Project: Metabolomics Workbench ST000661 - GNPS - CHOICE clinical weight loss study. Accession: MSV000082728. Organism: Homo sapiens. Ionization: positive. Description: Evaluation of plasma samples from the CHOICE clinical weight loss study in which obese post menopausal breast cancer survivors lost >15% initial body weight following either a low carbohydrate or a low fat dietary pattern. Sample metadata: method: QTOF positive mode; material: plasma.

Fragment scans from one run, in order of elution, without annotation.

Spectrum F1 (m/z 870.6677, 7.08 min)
184.0735(15); 812.6125(100)

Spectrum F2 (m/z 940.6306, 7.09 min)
184.0731(14); 746.6033(100); 812.5915(3)

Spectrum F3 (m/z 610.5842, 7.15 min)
59.0644(21); 264.2795(3); 311.2560(4); 312.2661(2); 313.2701(8); 338.2713(5);
339.2822(8); 534.5264(3); 575.4856(26); 592.5532(2); 592.5703(1); 593.5098(6);
610.5897(100)

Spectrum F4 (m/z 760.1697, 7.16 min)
125.0010(5); 184.0737(100); 741.6235(4); 742.6293(2); 757.2197(3)

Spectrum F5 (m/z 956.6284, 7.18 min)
184.0735(12); 762.5972(100); 956.6261(24)

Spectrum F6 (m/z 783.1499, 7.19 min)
125.0014(11); 184.0741(100); 294.3125(6); 294.3312(14); 385.2665(68); 392.3022(28);
599.5443(35); 723.5492(82); 762.5848(17)

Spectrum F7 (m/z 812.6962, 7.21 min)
125.0008(4); 184.0744(100); 185.0766(20); 794.6584(7); 810.0757(8)

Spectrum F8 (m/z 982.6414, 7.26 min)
184.0735(19); 788.6157(100); 982.6404(18)

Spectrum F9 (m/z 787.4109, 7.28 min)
124.9995(4); 184.0731(100); 185.0757(24); 186.0780(5); 361.2723(3); 768.6489(2)

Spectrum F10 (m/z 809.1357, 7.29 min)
86.0976(4); 125.0002(3); 146.9854(9); 184.0733(68); 611.5482(9); 624.5624(25);
624.6076(6); 625.5667(100); 627.5376(21); 748.5671(29); 748.5841(10); 749.5566(100);
791.6625(9); 807.6121(41); 809.1339(4)

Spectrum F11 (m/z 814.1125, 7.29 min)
125.0002(4); 184.0734(100); 185.0762(26); 186.0780(8); 795.6606(5); 811.0755(2)

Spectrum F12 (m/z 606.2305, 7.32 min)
159.0809(7); 213.1632(6); 215.1429(16); 216.1472(11); 223.0521(39); 224.0553(17);
241.0624(10); 244.1789(6); 271.2056(30); 272.2094(36); 279.1151(100); 280.1182(79);
297.1251(14); 298.1278(10); 335.1781(56); 336.1807(71); 343.0865(11); 344.0894(8);
493.1908(6); 494.1953(16); 550.2558(26); 604.4000(10)

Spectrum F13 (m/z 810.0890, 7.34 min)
124.9988(7); 184.0732(100); 185.0747(12); 606.5555(6); 616.1801(4); 626.5818(23);
627.5174(4); 750.5653(26); 750.5942(10); 789.5908(7); 789.6161(12); 808.5040(5)

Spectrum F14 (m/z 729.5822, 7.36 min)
121.1127(3); 184.0734(4); 263.2358(3); 295.3215(5); 295.3294(3); 307.2988(4);
337.2752(100); 338.2766(96); 338.9709(2); 339.2911(8); 340.2908(14); 389.0507(3);
390.2834(9); 391.2964(5); 392.2889(48); 393.2949(44); 429.3699(3); 461.2875(6);
587.5422(3); 588.5483(37); 711.5641(14)

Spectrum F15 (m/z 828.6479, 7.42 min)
124.9986(1); 184.0731(19); 185.0745(2); 186.0764(3); 187.0892(1); 385.2747(2);
645.4792(2); 645.5916(1); 648.6661(1); 768.5247(1); 769.4799(2); 769.5713(2);
770.6054(4); 788.6068(1); 821.6543(1); 826.0342(1); 828.6570(100)

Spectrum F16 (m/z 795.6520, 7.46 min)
184.0734(4); 612.5667(55); 736.5599(100); 793.1125(3)

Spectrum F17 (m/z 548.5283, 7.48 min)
236.2387(100); 254.2459(30); 264.2681(74); 530.5334(12)

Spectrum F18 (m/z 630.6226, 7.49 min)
263.2540(4); 264.2712(32); 282.2806(13); 408.3806(6); 630.6139(100)

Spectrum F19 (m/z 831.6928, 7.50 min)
184.0739(28); 185.0771(1); 465.3474(1); 648.4978(1); 771.1960(1); 773.6294(10);
773.6665(2); 813.6758(1); 825.6146(1); 829.0184(1); 829.0341(1); 829.1196(1);
831.6890(100)

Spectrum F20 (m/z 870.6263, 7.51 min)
86.0987(1); 184.0709(7); 687.5522(6); 687.5799(1); 811.5560(29); 811.6360(1);
812.6091(25); 812.6554(13); 831.6445(5); 870.6320(100)

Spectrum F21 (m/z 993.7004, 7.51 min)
184.0732(12); 799.6661(100); 993.6965(20)

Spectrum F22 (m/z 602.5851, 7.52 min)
250.2743(2); 262.2541(53); 264.2681(5); 280.2708(18); 584.5670(4); 602.5822(100)

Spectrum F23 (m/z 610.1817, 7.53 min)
73.0498(2); 147.0659(3); 221.0854(10); 266.9992(11); 281.0508(12); 326.9626(2);
341.0245(1); 355.0703(61); 371.1011(3); 400.9835(7); 415.0342(4); 489.0591(4);
575.5006(1); 577.1268(3); 610.1825(100)

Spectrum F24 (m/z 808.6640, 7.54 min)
124.9993(7); 184.0736(87); 185.0799(4); 262.2542(17); 264.2693(14); 603.5385(3);
610.5916(12); 610.6247(8); 612.6005(5); 614.5511(5); 625.5095(10); 625.5323(4);
625.5723(3); 628.5994(49); 646.6125(5); 749.5131(15); 749.5528(17); 749.6111(3);
750.6353(6); 790.6558(100); 795.6213(3); 799.6658(8)

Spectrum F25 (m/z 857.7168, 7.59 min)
116.9691(8); 184.0732(5); 195.0363(100); 799.6671(18); 857.7052(7)

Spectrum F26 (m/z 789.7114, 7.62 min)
125.0007(2); 184.0739(100); 185.0767(30); 186.0781(11); 771.6611(5); 787.1693(5)

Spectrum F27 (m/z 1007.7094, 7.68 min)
184.0729(13); 813.6829(100); 1007.7144(20)

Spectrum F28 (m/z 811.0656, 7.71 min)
184.0735(11); 586.6074(2); 605.6180(3); 626.5857(14); 627.5870(76); 749.2891(2);
750.5522(2); 750.5894(14); 751.5818(100); 793.6819(3); 808.0709(4)

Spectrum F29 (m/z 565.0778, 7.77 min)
116.9676(4); 195.0347(35); 268.9514(5); 310.9973(14); 329.0086(21); 353.0468(15);
371.0541(100); 565.0712(6)

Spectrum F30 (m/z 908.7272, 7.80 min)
184.0732(12); 850.6672(100); 900.6806(2); 908.7242(16)

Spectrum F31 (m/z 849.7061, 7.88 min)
184.0733(9); 666.6140(55); 790.6066(100); 846.9833(4)

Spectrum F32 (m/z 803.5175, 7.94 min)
125.0011(3); 184.0741(100); 185.0774(27); 186.0781(8); 785.6819(6); 801.1488(2)

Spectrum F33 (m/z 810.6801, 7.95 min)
184.0736(57); 262.2516(3); 264.2689(22); 282.2807(3); 338.2787(2); 612.6053(13);
616.5665(3); 627.5256(3); 627.5820(4); 630.6154(50); 648.6252(3); 751.5143(5);
751.5858(8); 792.6669(100); 806.8177(2); 808.0228(5); 810.6839(40)

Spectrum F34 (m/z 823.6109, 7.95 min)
640.5992(49); 764.5919(100); 821.0490(4)

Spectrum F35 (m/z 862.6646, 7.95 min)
184.0741(15); 639.3643(1); 640.5967(19); 641.5933(2); 678.6331(1); 679.6060(2);
679.6321(1); 718.4303(1); 764.5890(16); 766.6303(1); 803.5427(2); 803.6005(3);
804.6761(1); 804.6895(1); 823.6628(7); 824.6602(2); 825.6746(2); 825.6974(1);
832.6429(2); 845.5565(1); 862.6662(100)

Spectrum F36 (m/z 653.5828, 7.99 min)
59.0625(46); 59.9457(2); 67.0561(4); 338.2805(9); 339.2905(4); 618.5389(3);
635.6407(12); 653.5744(100)

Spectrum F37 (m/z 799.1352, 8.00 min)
184.0714(7); 217.0182(66); 393.0453(11); 411.0461(100); 587.0409(9); 587.0618(6);
605.0635(13); 605.0915(19); 780.6854(14); 781.0868(17); 799.1345(21)

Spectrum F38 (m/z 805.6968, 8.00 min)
184.0727(12); 185.0781(5); 186.0771(5); 187.0795(1); 549.4129(1); 622.4871(3);
745.4596(1); 746.4711(3); 746.6232(1); 762.5371(1); 787.6694(1); 787.7022(1);
805.6956(100)

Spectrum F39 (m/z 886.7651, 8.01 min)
86.0989(4); 184.0728(10); 198.0832(1); 198.0922(2); 681.6140(2); 703.5880(15);
703.6419(2); 712.4543(2); 815.7054(2); 827.5779(12); 827.6064(9); 852.6840(17);
856.6495(1); 868.6104(5); 883.8594(7); 886.7701(100)

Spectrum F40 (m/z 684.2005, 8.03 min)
73.0497(1); 147.0667(2); 207.0328(4); 221.0840(6); 266.9990(3); 281.0522(3);
295.1026(1); 324.9865(1); 341.0187(22); 355.0704(16); 359.0303(1); 400.9863(2);
429.0883(33); 445.1191(1); 475.0041(1); 489.0532(1); 643.5266(1); 651.1462(1);
682.0240(1); 684.2018(100)

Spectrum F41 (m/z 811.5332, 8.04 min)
184.0733(92); 185.0771(7); 217.0180(36); 262.2543(14); 263.2593(8); 613.6100(10);
615.6302(4); 617.1864(8); 617.5123(67); 617.5645(9); 628.5338(7); 628.6038(6);
630.6151(5); 631.6227(40); 649.6292(3); 670.6273(5); 752.5333(9); 752.5873(14);
792.6809(3); 793.6783(100); 809.0870(5)

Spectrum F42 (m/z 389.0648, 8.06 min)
116.9686(35); 134.9790(5); 152.9886(2); 195.0360(100); 329.0098(2); 371.0547(16);
389.0664(5)

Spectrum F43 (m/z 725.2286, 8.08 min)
59.0636(9); 448.9945(15); 531.0186(11); 603.0375(13); 621.0284(3); 621.0537(22);
665.0082(100); 725.2203(41)

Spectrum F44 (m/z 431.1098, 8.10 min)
116.9694(15); 134.9789(6); 152.9896(2); 195.0358(65); 237.0831(100)

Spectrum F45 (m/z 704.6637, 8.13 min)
59.0638(15); 184.0742(5); 262.2491(3); 628.6028(3); 628.6196(1); 702.4670(1);
704.6651(100)

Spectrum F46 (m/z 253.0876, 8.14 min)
59.0642(50); 88.9379(3); 114.9535(4); 116.9688(82); 118.9938(3); 134.9781(8);
195.0364(100); 253.0906(8)

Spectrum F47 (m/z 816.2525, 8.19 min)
86.0976(2); 125.0005(8); 184.0733(100); 797.6841(9); 813.1000(3)

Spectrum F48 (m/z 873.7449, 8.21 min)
184.0728(19); 815.6967(100); 873.7560(9)

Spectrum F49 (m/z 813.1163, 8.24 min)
184.0724(94); 264.2679(17); 265.2687(30); 278.2830(13); 392.3925(8); 459.3299(11);
601.0132(9); 603.0223(9); 614.6213(13); 618.0186(44); 619.0013(100); 631.6107(13);
632.6250(53); 632.6471(13); 634.6170(16); 649.6440(13); 650.6463(15); 686.9286(10);
753.5832(14); 794.6843(29); 794.7076(14); 795.0536(7)

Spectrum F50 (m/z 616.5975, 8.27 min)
195.0331(1); 197.1882(1); 236.2435(4); 238.2572(5); 250.2532(30); 262.2526(10);
264.2688(5); 268.2658(3); 296.2883(1); 581.3607(1); 581.3862(2); 586.5874(2);
598.5878(11); 616.6038(100)

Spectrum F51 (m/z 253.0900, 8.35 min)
59.0644(43); 88.9388(3); 114.9519(3); 116.9686(77); 134.9785(7); 152.9898(3);
195.0358(100); 253.0868(9)

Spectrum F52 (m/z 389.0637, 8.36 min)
116.9690(35); 134.9790(5); 152.9889(2); 195.0361(100); 371.0530(16); 389.0655(5)

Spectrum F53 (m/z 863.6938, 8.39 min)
184.0725(1); 493.3436(1); 585.2300(1); 597.2208(1); 611.4091(1); 657.3594(3);
668.6315(9); 669.5384(2); 680.6283(13); 722.4701(1); 792.6119(7); 792.6494(2);
804.5818(3); 804.6199(24); 845.6742(1); 851.6752(3); 851.7062(5); 860.9633(2);
863.6915(100)

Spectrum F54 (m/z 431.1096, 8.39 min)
116.9691(19); 134.9787(4); 152.9882(2); 195.0369(68); 237.0833(100); 431.1116(5)

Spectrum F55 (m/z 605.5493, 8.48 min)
95.0877(3); 109.1050(4); 225.2407(6); 236.2372(41); 237.2411(34); 250.2518(16);
251.2551(13); 252.2692(6); 253.2755(5); 254.2480(8); 264.2688(100); 265.2719(79);
279.1133(4); 282.2788(17); 283.2822(14); 340.3570(5); 369.3800(4); 575.5993(12);
587.5961(43); 603.6462(5); 603.6895(15); 605.5411(60)

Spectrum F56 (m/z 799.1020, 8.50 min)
217.0180(57); 411.0472(100); 587.0465(14); 605.0729(29); 781.0778(9); 799.1005(12)

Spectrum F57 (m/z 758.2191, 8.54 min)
147.0662(2); 207.0329(2); 221.0844(3); 266.9984(1); 281.0515(18); 295.1026(1);
299.0614(1); 326.9666(2); 341.0179(9); 355.0692(6); 369.1208(1); 415.0375(6);
429.0881(9); 475.0026(1); 503.1067(14); 741.1967(1); 755.8097(1); 758.2205(100)

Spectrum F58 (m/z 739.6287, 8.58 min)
59.0644(11); 181.0038(3); 282.2748(4); 369.3647(9); 370.3574(12); 434.2837(1);
654.6392(14); 704.5787(9); 722.5158(3); 739.6341(100)

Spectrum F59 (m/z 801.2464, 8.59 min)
59.0642(20); 184.0740(12); 217.0182(49); 218.0213(29); 219.0160(5); 411.0478(45);
412.0487(54); 413.0421(51); 413.0716(6); 588.0643(46); 589.0541(100); 589.0807(9);
606.0648(15); 607.0087(11); 607.0780(37); 607.0976(24); 658.9907(58); 740.9919(66);
783.0569(19); 783.0792(11); 783.0952(41); 801.2393(66)

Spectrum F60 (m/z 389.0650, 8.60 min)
116.9691(34); 134.9792(5); 152.9900(2); 195.0365(100); 371.0537(18); 389.0650(6)
